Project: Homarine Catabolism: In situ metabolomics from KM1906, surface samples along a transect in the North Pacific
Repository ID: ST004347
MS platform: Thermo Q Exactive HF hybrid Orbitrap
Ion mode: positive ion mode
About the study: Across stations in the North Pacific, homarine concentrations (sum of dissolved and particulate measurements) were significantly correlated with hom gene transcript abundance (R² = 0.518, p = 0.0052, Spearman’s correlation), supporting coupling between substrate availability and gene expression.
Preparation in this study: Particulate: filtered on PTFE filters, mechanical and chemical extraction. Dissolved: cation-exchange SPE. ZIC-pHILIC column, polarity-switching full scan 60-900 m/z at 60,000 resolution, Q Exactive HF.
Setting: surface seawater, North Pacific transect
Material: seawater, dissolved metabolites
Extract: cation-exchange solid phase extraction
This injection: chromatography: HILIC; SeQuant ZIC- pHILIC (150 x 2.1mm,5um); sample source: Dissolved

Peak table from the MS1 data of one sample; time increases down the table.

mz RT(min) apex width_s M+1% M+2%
112.040 7.67 1.0e5 22 - -
109.040 7.67 6.4e4 8 - -
193.095 7.67 4.9e4 7 - -
135.055 7.68 9.1e4 17 - -
144.927 7.70 3.1e4 29 - -
142.123 7.71 3.9e4 23 - -
96.056 7.71 3.9e4 14 - -
122.097 7.71 3.8e4 48 - -
156.149 7.71 3.3e4 41 - -
332.185 7.71 2.5e4 10 - -
198.087 7.71 2.0e4 8 - -
100.051 7.73 4.0e4 17 - -
195.088 7.73 4.0e4 14 - -
315.300 7.73 3.4e4 23 - -
420.332 7.73 3.1e4 6 - -
127.050 7.74 1.2e5 24 - -
112.062 7.74 1.1e5 15 - -
69.045 7.74 3.3e4 18 - -
125.082 7.74 2.5e4 8 - -
84.081 7.74 2.2e4 31 - -
213.093 7.74 2.2e4 6 - -
342.107 7.74 2.0e4 41 - -
186.149 7.74 2.0e4 7 - -
144.081 7.74 1.7e4 13 - -
138.136 7.76 6.6e4 20 - -
112.076 7.76 5.1e4 87 - -
230.248 7.76 4.2e4 69 - -
174.112 7.76 3.1e4 10 - -
162.984 7.76 2.5e4 25 - -
384.358 7.76 2.4e4 42 - -
122.071 7.76 2.4e4 5 - -
536.165 7.76 2.3e4 34 - -
136.021 7.78 7.2e4 15 - -
115.046 7.78 6.5e4 26 - -
140.126 7.78 4.4e4 47 - -
107.967 7.78 3.1e4 17 - -
214.984 7.78 2.6e4 12 - -
85.051 7.78 2.6e4 26 - -
188.032 7.78 2.4e4 32 - -
158.137 7.78 2.4e4 60 - -
